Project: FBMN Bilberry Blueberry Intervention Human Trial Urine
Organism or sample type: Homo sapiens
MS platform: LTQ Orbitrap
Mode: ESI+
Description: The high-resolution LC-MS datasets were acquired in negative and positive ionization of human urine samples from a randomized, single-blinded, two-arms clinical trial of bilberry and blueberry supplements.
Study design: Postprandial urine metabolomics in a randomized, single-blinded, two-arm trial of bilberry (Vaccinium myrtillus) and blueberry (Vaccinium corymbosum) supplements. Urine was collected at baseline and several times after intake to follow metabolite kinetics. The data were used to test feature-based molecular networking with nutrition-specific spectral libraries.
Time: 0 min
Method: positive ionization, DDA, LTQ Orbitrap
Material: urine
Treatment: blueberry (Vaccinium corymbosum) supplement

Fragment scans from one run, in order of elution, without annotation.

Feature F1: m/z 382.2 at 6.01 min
364.1 999
248.1 448
341.1 351
283.7 251
346.1 147
200.2 127
343.0 125
120.1 124
196.2 122
196.0 120
270.2 119
262.6 117
196.1 110
207.5 105
131.3 102
352.9 100
196.0 98
131.2 97
230.1 96
196.1 94
277.1 90
131.3 88
196.1 87
131.2 87
341.0 83
199.3 80
305.1 75
131.2 74
324.2 72
196.3 70
196.0 70
341.1 70
348.9 69
196.0 68
196.1 66
196.0 65

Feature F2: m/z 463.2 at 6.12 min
287.2 999
191.1 392
341.1 117
283.7 81
343.0 54
200.2 43
120.1 39
270.2 38
352.9 37
196.0 37
131.2 35
196.0 33
196.2 33
131.3 32
409.3 31
207.5 31

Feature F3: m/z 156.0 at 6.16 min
108.0 999
92.0 365
54.9 275
55.0 197
110.1 158
54.9 146
55.0 143
70.5 141
55.0 129
85.3 128
54.9 126
93.9 108
70.6 91
70.6 90
55.0 89
120.1 89
139.0 79
94.0 77
131.3 75
70.9 72

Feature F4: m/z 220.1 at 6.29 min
203.1 999
54.9 134
54.9 122
55.0 106
55.0 103
85.3 92
70.6 90
54.9 87
55.0 85
70.6 72
55.0 71
94.0 68
70.6 64
93.9 62
55.0 58
200.2 50
70.6 50
131.2 49
196.0 46
55.0 45

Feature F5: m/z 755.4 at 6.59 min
593.3 999
341.1 166
672.2 102
283.7 98
571.7 84
466.8 83
200.2 50
262.6 50
270.2 48
343.0 47
196.2 46
474.9 41
196.0 41
353.0 39
196.2 37
196.0 37
207.5 34
239.4 33
196.1 33
196.0 32
725.6 30

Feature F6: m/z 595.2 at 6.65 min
419.2 999
305.2 212
293.2 124
180.1 117
341.1 57
283.7 44

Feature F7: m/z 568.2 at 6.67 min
392.2 999
532.2 169
434.2 162
496.2 142
241.1 103
550.2 91
457.2 86
488.2 60
470.2 37

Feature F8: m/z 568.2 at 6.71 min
392.2 999
532.2 168
434.2 153
496.2 142
550.2 112
241.1 98
457.2 79
488.2 60
341.0 54
283.7 35
514.2 35
470.2 34

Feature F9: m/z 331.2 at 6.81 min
313.2 999
295.2 572
109.1 371
272.2 324
110.1 284
127.1 209
301.2 174
283.7 161
271.2 142
128.1 139
277.2 123
85.3 123
283.2 111
94.0 102
94.0 100
213.1 92
270.2 91
271.2 89
131.3 88
267.2 88
94.0 85
253.2 83
196.2 80
94.1 79
170.1 77
200.2 76
196.1 76
94.0 76
285.2 71
120.1 65
94.1 63
94.0 62
131.3 60
131.3 58
94.0 57
196.2 57

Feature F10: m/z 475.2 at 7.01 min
253.1 999
298.2 410
314.2 135
346.2 115
164.0 85
169.1 79
151.1 38
341.0 38

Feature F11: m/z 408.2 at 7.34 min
257.1 999
172.0 614
237.2 366
220.2 317
202.2 163
373.2 115
124.0 113
390.2 106
164.1 69
146.1 47
216.1 45
200.1 44
217.2 39
108.0 38
219.2 36
129.1 34
391.2 31

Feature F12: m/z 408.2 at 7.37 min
257.1 999
172.0 555
237.2 343
220.2 304
202.2 137
390.2 117
373.2 117
124.0 87
341.1 75
164.1 74
283.7 58
217.2 44
200.1 42
129.1 34
146.1 34
216.1 33

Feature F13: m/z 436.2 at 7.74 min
392.2 999
341.1 364
283.7 261
200.2 134
270.2 131
196.3 120
352.9 118
343.0 108
196.1 106
196.1 106
120.1 105
172.9 99
196.2 99
262.6 91
409.3 86
131.2 85
196.2 85
196.1 81
196.1 76
199.3 75
324.0 73
131.3 73
131.4 72
196.0 69
196.0 69
196.0 68
131.3 65
324.1 65
348.9 63
131.3 61
301.7 61
239.4 60
324.2 59
349.0 58
131.3 57
171.0 57

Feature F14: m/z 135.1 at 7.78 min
107.1 999
55.0 236
93.1 165
54.9 163
54.9 159
55.0 126
55.0 119
70.6 111
55.0 102
70.6 101
55.0 100
94.0 99
70.6 80
55.0 76
85.3 71
70.7 68
94.1 63
131.2 58
54.9 51

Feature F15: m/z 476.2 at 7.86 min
302.2 999
341.1 234
283.7 149
466.8 142
270.2 105
343.0 104
200.2 100
262.6 94
120.1 89
196.1 81
196.0 76
196.2 73
352.9 73
409.3 69
131.2 67
324.1 66
207.5 65
131.3 63
196.0 63
196.1 63
196.3 62
196.1 51
131.3 50
348.9 50
196.2 49
196.3 47
131.2 46
131.4 46
341.0 45
239.3 43
324.2 42
444.1 41
168.1 41
196.0 41
239.1 40
466.9 39

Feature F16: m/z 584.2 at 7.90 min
432.2 999
408.2 778
566.2 457
368.2 352
281.1 217
237.2 180
341.1 139
330.0 121
283.7 114
466.8 73
348.0 70
295.1 67
571.7 65
415.1 60
200.2 52
392.2 48
196.1 48
196.0 47
343.0 42
196.0 35
196.2 35
262.6 34
196.2 34
474.9 34
352.9 33
202.2 33
270.2 32
196.3 31
196.1 30

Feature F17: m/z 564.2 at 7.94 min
418.2 999
245.2 383
341.1 382
283.7 237
466.8 190
270.2 150
200.2 133
343.0 117
352.9 115
262.6 107
196.1 105
196.2 96
199.3 94
207.5 93
196.2 89
324.1 87
341.0 86
196.0 86
196.1 86
196.0 86
409.3 84
196.1 81
341.2 79
408.2 78
480.4 75
172.9 74
196.0 71
196.3 70
196.3 68
196.1 68
474.9 65
348.9 63
199.3 57
168.0 49
152.8 47
467.7 46

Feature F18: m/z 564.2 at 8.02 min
408.2 999
418.2 254
245.2 177
391.2 59
520.2 44
546.2 42
434.2 33

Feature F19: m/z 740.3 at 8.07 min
584.2 999
341.1 402
283.7 349
392.2 286
672.2 271
466.8 192
572.0 190
195.9 140
408.2 137
196.1 127
196.0 124
200.2 123
343.0 122
262.6 118
474.9 106
571.9 106
199.3 105
196.0 104
348.9 100
196.1 96
196.2 89
196.1 88
196.2 87
683.9 84
571.8 75
635.2 70
324.0 68
324.2 68
324.1 68
239.5 66
571.7 65
571.6 65
207.5 64
341.3 64
353.1 61
516.9 61

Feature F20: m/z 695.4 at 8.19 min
509.3 999
465.3 530
651.4 407
341.1 162
672.2 114
283.7 112
466.8 88
571.6 74
447.3 72
200.2 65
196.1 53
343.0 49
196.0 47
196.0 46
262.6 46
207.5 45
324.1 41
196.2 40
196.0 37
195.9 36
352.9 35
448.3 35
199.3 34
635.1 33
270.2 33
409.3 32
341.2 31
324.2 31
480.3 31
572.0 30

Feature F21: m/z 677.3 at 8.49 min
408.2 999
390.2 718
564.2 507
341.1 414
283.7 304
672.2 283
571.7 279
466.8 254
546.2 234
270.2 177
200.2 149
196.3 144
342.9 138
196.2 136
196.1 133
352.9 127
196.1 120
196.3 120
409.3 120
474.9 118
434.2 107
341.0 104
480.4 93
196.3 85
635.9 82
207.5 81
324.3 76
199.3 71
196.2 68
454.4 67
635.7 67
324.2 66
324.4 65
480.7 65
324.3 64
239.4 63

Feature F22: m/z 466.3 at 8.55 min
430.3 999
448.3 894
412.3 284
406.2 127
341.1 117
355.3 115
448.2 111
297.1 92
373.3 87
343.1 81
285.1 77
283.7 74
196.1 44
120.1 43
352.9 41
200.2 40
131.3 38
430.2 38
270.2 35
343.0 35
131.3 34
409.3 33
196.0 32
131.2 31
196.2 30

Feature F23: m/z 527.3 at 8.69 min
509.3 999
431.2 869
273.2 522
351.3 438
255.2 357
291.2 343
449.3 82
237.1 73
467.3 45

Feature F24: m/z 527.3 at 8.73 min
509.3 999
431.2 941
273.2 598
351.3 503
291.2 411
255.2 388
341.1 211
283.7 196
466.8 131
341.1 119
343.0 106
449.2 102
200.2 100
196.1 83
262.6 80
270.2 79
196.0 79
207.5 79
352.9 77
196.2 76
196.1 70
480.3 66
237.1 64
341.0 63
409.3 62
474.9 60
199.3 56
196.3 52
324.2 48
168.1 48
340.9 46
196.0 44
172.9 40
196.2 39
324.3 37
142.9 37

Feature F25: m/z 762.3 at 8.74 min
606.3 999
675.3 115
341.1 108
672.2 99
283.7 90
571.6 82
466.8 74
200.2 51
352.9 50
196.2 46
270.2 45
341.2 45
409.3 45
343.0 44
262.6 40
196.1 39
196.1 39
474.9 39
196.0 37
196.3 37
683.9 32
635.4 31
480.3 31
196.1 30

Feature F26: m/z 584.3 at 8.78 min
391.3 999
341.1 463
571.6 295
283.7 280
466.8 201
270.2 179
352.9 174
474.9 165
196.1 162
200.2 150
412.2 145
196.2 140
196.0 137
196.1 135
549.3 129
343.0 126
409.3 124
480.3 116
199.3 113
567.3 103
172.9 100
466.9 94
324.2 94
262.6 91
196.2 88
207.5 87
239.3 87
373.3 86
196.1 83
273.4 82
566.3 81
348.9 78
341.2 74
168.0 70
196.2 68
324.3 65

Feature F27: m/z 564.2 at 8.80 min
391.2 999
341.1 343
418.2 331
245.2 302
202.2 275
283.7 196
466.8 180
200.2 132
196.1 122
352.9 114
270.2 111
343.0 108
263.2 96
196.1 96
262.6 95
409.3 94
196.1 92
207.5 92
341.2 91
196.0 80
474.9 76
480.3 74
196.2 72
196.0 71
199.3 67
196.3 66
324.2 62
546.2 59
359.7 56
196.3 55
168.1 52
196.2 52
196.3 48
196.0 48
172.9 48
239.3 47

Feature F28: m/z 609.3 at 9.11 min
408.2 999
564.2 401
452.2 229
341.1 32

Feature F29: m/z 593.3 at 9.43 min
470.3 999
303.2 853
394.2 477
550.2 431
341.1 300
480.7 254
180.1 250
283.7 213
393.2 201
353.2 161
392.2 155
466.8 154
305.2 145
173.0 127
196.1 106
438.2 102
200.2 95
348.9 88
474.9 86
196.1 77
262.6 76
196.1 74
196.3 71
196.4 67
196.2 67
196.0 64
207.5 62
196.2 61
213.6 58
506.3 55
342.9 54
324.3 54
273.4 51
341.2 50
324.1 48
429.6 45

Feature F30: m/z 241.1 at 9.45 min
156.0 999
85.3 215
70.6 210
94.0 187
55.0 176
55.0 175
196.1 173
55.0 166
70.6 157
200.2 154
70.6 150
55.0 146
94.0 118
55.1 104
70.7 99
196.2 97
131.3 95
131.3 94
88.6 94
70.7 92
223.2 81
143.0 73

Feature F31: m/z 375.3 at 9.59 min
313.2 999
341.1 411
283.7 379
94.0 268
94.1 207
200.2 204
196.2 201
131.3 198
211.2 194
270.2 186
94.0 178
131.4 177
343.0 169
94.1 165
352.9 157
94.1 150
262.6 147
196.3 132
196.4 130
131.3 124
120.1 124
207.5 107
94.9 98
221.4 82
280.0 81
170.9 69
315.9 64
144.2 63

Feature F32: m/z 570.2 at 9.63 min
414.2 999
440.2 554
396.2 238
397.2 174
341.1 155
283.7 108
466.8 83
200.2 60
270.2 59
196.1 50
342.9 44
262.6 41
480.3 41
352.9 41
196.0 40
196.3 38
341.2 37
196.2 37
409.3 37
196.0 35
196.1 35
196.1 33
196.2 30
474.9 30

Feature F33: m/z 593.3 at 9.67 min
392.2 999
548.2 454
436.2 250
341.1 111
283.7 85
466.8 57
571.6 51
504.3 44
200.2 40
196.3 40
270.2 33
196.2 33
262.6 33
196.1 30

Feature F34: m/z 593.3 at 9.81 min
392.2 999
548.2 433
341.1 377
436.2 246
283.7 220
466.8 164
200.2 140
343.0 134
196.1 122
571.9 97
571.7 87
199.3 87
474.9 85
196.2 84
196.0 84
196.1 83
196.2 83
262.6 82
196.2 74
207.5 74
196.3 73
196.3 73
324.1 64
196.3 63
571.6 61
324.3 60
352.9 58
480.7 55
356.5 54
196.0 46
281.0 46
487.6 45
282.1 45
480.7 45
353.2 45
283.2 45

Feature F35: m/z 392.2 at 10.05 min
241.1 999
156.0 508
375.2 121
357.2 118
374.2 111
341.1 109
200.1 87
202.2 81
283.7 73
216.1 53
164.1 53
217.2 42
218.2 39
196.2 38
196.2 34
201.2 33
343.0 33
143.0 32
146.1 31

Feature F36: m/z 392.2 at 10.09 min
241.1 999
156.0 481
357.2 130
341.1 117
375.2 112
200.1 94
202.2 92
374.2 83
283.7 71
218.2 51
164.1 46
216.1 43
270.2 38
262.6 37
196.2 37
146.1 37
131.3 36
196.2 35
201.2 35
196.2 33
343.0 33
196.1 33
131.3 32

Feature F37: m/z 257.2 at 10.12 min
161.1 999
147.1 879
175.1 857
201.2 545
149.1 474
135.1 452
70.6 262
85.3 241
121.1 235
187.1 220
70.6 219
70.6 214
94.0 190
200.2 186
131.3 176
120.1 170
70.7 166
196.1 161
94.0 156
196.2 149
105.1 141
133.1 137
107.1 132
189.2 124
215.2 118
94.1 118
119.1 117
109.1 111

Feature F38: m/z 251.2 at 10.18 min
209.2 999
191.1 243
55.0 175
55.0 139
70.6 139
85.3 119
94.1 104
70.6 101
94.0 97
55.0 96
219.1 96
196.2 95
70.7 89
175.0 89
196.3 88
193.1 88
207.5 85
70.6 84
94.1 81
196.1 78
131.4 75
55.0 69
200.2 66
55.1 59
55.1 58

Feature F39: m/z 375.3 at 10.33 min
313.2 999
341.2 273
211.2 270
283.7 187
94.0 151
196.2 119
94.0 114
200.2 110
94.0 100
94.0 86
196.3 83
94.1 83
196.4 82
262.6 75
131.3 73
131.3 70
131.4 70
270.2 69
343.0 66
348.9 64
324.5 59
199.3 55
94.1 54
172.9 53
120.1 49
353.0 49

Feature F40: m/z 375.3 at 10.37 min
313.2 999
341.2 326
211.2 223
283.7 204
94.0 141
200.2 136
94.1 131
196.1 115
196.2 110
131.4 107
131.3 102
94.1 98
343.0 96
207.5 93
262.6 91
94.0 80
196.3 79
324.3 78
94.1 74
94.2 57
352.9 49
94.9 48
284.2 46
280.3 43
191.1 41
120.1 40
123.0 39
